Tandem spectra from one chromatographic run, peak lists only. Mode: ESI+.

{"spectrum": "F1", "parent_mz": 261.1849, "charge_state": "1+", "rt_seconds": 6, "mz_array": [95.087, 116.054, 119.039, 129.001, 149.023, 163.113, 205.124, 261.184], "intensity_array": [49, 82, 43, 47, 455, 51, 86, 1000]}

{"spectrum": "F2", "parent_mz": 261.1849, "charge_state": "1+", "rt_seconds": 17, "mz_array": [88.023, 116.054, 149.023, 205.124, 230.960, 261.185], "intensity_array": [46, 63, 375, 67, 50, 1000]}

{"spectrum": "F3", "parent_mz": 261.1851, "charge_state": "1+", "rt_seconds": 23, "mz_array": [88.912, 116.055, 149.023, 163.113, 174.071, 205.123, 261.184], "intensity_array": [51, 55, 452, 52, 44, 137, 1000]}

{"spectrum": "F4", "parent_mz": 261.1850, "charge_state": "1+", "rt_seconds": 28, "mz_array": [116.054, 149.025, 261.184], "intensity_array": [68, 557, 1000]}

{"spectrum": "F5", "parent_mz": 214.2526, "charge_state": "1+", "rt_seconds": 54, "mz_array": [81.071, 84.960, 95.086, 117.115, 120.982, 127.039, 157.028, 158.930, 172.954, 176.938, 192.950, 194.951, 204.936, 214.253], "intensity_array": [33, 382, 109, 27, 36, 33, 183, 249, 44, 441, 119, 181, 237, 1000]}

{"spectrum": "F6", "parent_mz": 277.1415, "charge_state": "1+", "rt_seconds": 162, "mz_array": [85.066, 87.045, 93.071, 134.840, 149.025, 213.926, 219.058, 277.145], "intensity_array": [63, 93, 59, 54, 1000, 359, 86, 922]}

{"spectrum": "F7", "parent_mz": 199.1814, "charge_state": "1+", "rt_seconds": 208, "mz_array": [83.087, 88.970, 93.071, 95.051, 97.103, 100.070, 100.077, 106.993, 107.952, 109.102, 114.056, 114.973, 125.004, 125.963, 128.953, 131.976, 135.947, 140.047, 146.963, 153.093, 153.958, 155.072, 155.976, 158.964, 169.052, 176.975, 181.088, 199.184], "intensity_array": [146, 234, 68, 197, 65, 66, 476, 63, 72, 63, 131, 74, 154, 138, 1000, 83, 363, 496, 915, 73, 313, 77, 78, 423, 67, 199, 70, 868]}

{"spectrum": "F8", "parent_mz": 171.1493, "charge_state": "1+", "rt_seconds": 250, "mz_array": [83.087, 88.954, 89.073, 97.103, 107.087, 107.952, 111.046, 111.094, 122.021, 125.098, 125.963, 130.063, 130.968, 139.041, 148.979, 149.942, 150.017, 154.136, 171.152], "intensity_array": [190, 102, 744, 63, 38, 33, 59, 92, 58, 59, 66, 60, 121, 35, 278, 58, 127, 32, 1000]}

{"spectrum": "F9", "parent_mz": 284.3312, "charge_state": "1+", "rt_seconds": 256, "mz_array": [95.087, 133.087, 240.232, 241.238, 253.087, 284.331], "intensity_array": [9, 9, 224, 27, 13, 1000]}

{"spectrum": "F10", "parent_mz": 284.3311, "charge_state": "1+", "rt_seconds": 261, "mz_array": [95.086, 109.102, 240.232, 241.238, 253.091, 284.331], "intensity_array": [21, 9, 204, 9, 28, 1000]}

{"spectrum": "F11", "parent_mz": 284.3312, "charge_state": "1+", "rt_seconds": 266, "mz_array": [240.232, 241.238, 253.090, 284.331], "intensity_array": [214, 12, 18, 1000]}

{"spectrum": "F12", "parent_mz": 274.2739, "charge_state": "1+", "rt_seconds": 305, "mz_array": [88.077, 89.061, 95.974, 99.988, 106.087, 118.000, 143.934, 211.986, 229.996, 256.266, 257.191], "intensity_array": [1000, 205, 145, 719, 227, 179, 167, 271, 192, 338, 409]}

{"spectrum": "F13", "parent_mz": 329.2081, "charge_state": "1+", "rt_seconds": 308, "mz_array": [81.071, 95.086, 109.102, 124.087, 148.088, 165.113, 166.098, 171.015, 207.124, 239.114, 268.263, 269.266, 285.187, 295.232, 329.208], "intensity_array": [19, 19, 36, 165, 26, 157, 19, 44, 215, 23, 453, 112, 34, 56, 1000]}

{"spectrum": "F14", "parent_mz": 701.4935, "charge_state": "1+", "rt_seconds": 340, "mz_array": [89.060, 90.977, 133.086, 327.226, 328.230, 373.232, 374.235], "intensity_array": [124, 473, 66, 936, 207, 1000, 257]}

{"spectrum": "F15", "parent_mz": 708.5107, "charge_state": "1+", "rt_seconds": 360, "mz_array": [327.077, 383.140, 384.144, 439.203, 440.206, 495.199, 495.265, 496.269, 497.274, 551.327, 552.331, 553.345, 607.390, 608.393, 609.408, 663.452, 664.456, 665.457], "intensity_array": [93, 313, 99, 623, 209, 42, 1000, 448, 71, 441, 247, 49, 577, 310, 57, 432, 255, 71]}

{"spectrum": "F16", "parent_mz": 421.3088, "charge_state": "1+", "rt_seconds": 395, "mz_array": [85.077, 309.185, 310.192, 357.210, 365.247, 366.250, 421.309], "intensity_array": [8, 53, 11, 33, 188, 66, 1000]}

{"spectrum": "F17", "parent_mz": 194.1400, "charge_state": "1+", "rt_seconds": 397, "mz_array": [83.061, 85.077, 89.060, 95.061, 97.076, 98.072, 108.056, 109.076, 110.072, 111.092, 112.087, 122.071, 123.068, 124.087, 125.083, 136.087, 138.102, 149.082, 150.066, 150.102, 151.100, 152.083, 152.118, 153.079, 153.113, 177.113, 178.133, 194.143], "intensity_array": [400, 418, 197, 239, 442, 284, 237, 344, 703, 753, 956, 282, 241, 296, 195, 1000, 326, 600, 201, 353, 469, 200, 338, 208, 626, 684, 222, 899]}

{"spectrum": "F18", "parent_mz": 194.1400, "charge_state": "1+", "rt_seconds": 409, "mz_array": [83.061, 85.076, 95.061, 97.076, 98.072, 108.056, 109.076, 110.072, 111.092, 112.087, 114.103, 122.071, 124.087, 125.083, 126.103, 135.044, 136.087, 137.107, 138.102, 149.082, 150.102, 151.100, 152.118, 153.113, 177.113, 178.136, 179.129, 194.143], "intensity_array": [281, 411, 221, 379, 243, 191, 460, 553, 675, 926, 199, 216, 259, 206, 191, 211, 1000, 188, 306, 451, 318, 342, 457, 578, 687, 220, 203, 945]}

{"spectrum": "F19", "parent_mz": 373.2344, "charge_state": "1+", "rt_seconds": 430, "mz_array": [90.977, 166.937, 195.805, 268.254, 317.167, 327.226, 328.233, 373.240], "intensity_array": [737, 57, 54, 63, 60, 1000, 122, 129]}

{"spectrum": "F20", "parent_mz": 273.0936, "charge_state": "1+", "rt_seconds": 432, "mz_array": [95.062, 97.066, 97.077, 109.077, 110.073, 111.081, 112.088, 122.073, 124.088, 136.088, 148.089, 149.083, 150.104, 151.099, 163.099, 165.011, 165.115, 174.011, 189.115, 201.166, 203.106, 203.145, 216.128, 230.143, 231.142, 232.071, 233.078, 273.094], "intensity_array": [30, 36, 31, 63, 100, 27, 37, 77, 69, 36, 38, 48, 143, 68, 35, 83, 30, 93, 59, 30, 33, 23, 25, 30, 33, 40, 32, 1000]}

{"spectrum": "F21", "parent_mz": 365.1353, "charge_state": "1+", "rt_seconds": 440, "mz_array": [89.901, 90.978, 110.072, 131.158, 135.894, 184.890, 200.238, 303.235, 365.135], "intensity_array": [30, 41, 75, 33, 43, 51, 38, 53, 1000]}

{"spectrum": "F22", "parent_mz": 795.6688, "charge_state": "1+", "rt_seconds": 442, "mz_array": [117.092, 152.131, 193.048, 308.240, 795.667], "intensity_array": [25, 11, 11, 11, 1000]}

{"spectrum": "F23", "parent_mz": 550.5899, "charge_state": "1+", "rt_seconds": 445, "mz_array": [80.949, 118.843, 135.148, 162.000, 278.750, 298.311, 299.318, 340.364, 358.196, 379.971, 409.844, 441.373, 550.589], "intensity_array": [16, 15, 13, 13, 16, 134, 21, 16, 16, 15, 14, 17, 1000]}

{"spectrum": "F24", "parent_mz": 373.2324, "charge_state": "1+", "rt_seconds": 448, "mz_array": [90.977, 327.227, 328.231], "intensity_array": [785, 1000, 248]}

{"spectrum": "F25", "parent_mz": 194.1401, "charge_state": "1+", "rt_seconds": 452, "mz_array": [83.061, 85.077, 95.061, 97.076, 98.072, 108.056, 109.076, 110.071, 111.081, 111.092, 112.087, 122.071, 123.067, 124.087, 126.103, 135.044, 136.087, 137.107, 138.103, 149.082, 150.102, 151.098, 152.120, 153.113, 177.113, 178.136, 179.129, 194.142], "intensity_array": [321, 400, 299, 446, 245, 220, 406, 553, 196, 765, 933, 243, 222, 280, 176, 312, 1000, 281, 436, 549, 297, 382, 345, 596, 742, 200, 212, 765]}

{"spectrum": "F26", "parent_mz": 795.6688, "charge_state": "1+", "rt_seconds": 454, "mz_array": [117.092, 527.349, 618.412, 621.832, 735.409, 795.667], "intensity_array": [21, 24, 23, 24, 25, 1000]}

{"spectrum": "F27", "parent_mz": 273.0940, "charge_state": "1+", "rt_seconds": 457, "mz_array": [81.046, 95.061, 98.073, 109.077, 110.073, 112.088, 122.073, 124.088, 134.073, 136.088, 137.083, 138.104, 149.083, 150.103, 151.099, 161.083, 163.100, 165.009, 165.115, 174.011, 188.096, 189.115, 201.165, 203.145, 216.127, 230.143, 232.159, 273.094], "intensity_array": [28, 35, 61, 66, 98, 52, 65, 32, 28, 82, 26, 29, 28, 123, 53, 35, 69, 28, 28, 24, 29, 35, 25, 29, 26, 34, 26, 1000]}

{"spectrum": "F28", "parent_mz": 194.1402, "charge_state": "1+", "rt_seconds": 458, "mz_array": [83.061, 85.077, 95.061, 97.076, 98.072, 108.056, 109.076, 110.072, 111.092, 112.087, 122.071, 123.067, 124.087, 125.084, 135.044, 136.087, 137.107, 138.103, 149.082, 150.066, 150.104, 151.099, 152.118, 153.113, 177.113, 178.136, 179.131, 194.143], "intensity_array": [265, 316, 218, 407, 222, 200, 339, 521, 705, 950, 247, 258, 260, 194, 205, 1000, 199, 295, 472, 162, 207, 336, 389, 567, 719, 171, 203, 771]}

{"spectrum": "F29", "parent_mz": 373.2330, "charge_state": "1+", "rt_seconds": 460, "mz_array": [90.977, 327.227, 328.229, 373.238], "intensity_array": [884, 1000, 270, 253]}

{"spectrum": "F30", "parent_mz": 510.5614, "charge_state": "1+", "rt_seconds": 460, "mz_array": [90.977, 231.133, 254.287, 282.320, 328.233, 344.773, 374.239, 492.558, 493.557, 510.559], "intensity_array": [25, 19, 62, 81, 56, 19, 27, 32, 31, 1000]}

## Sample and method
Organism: Homo sapiens
Mass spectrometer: Q Exactive
Preparation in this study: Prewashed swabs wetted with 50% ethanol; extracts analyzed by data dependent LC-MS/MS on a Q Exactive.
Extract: 50% ethanol swab
Material: skin and surface swab
Project: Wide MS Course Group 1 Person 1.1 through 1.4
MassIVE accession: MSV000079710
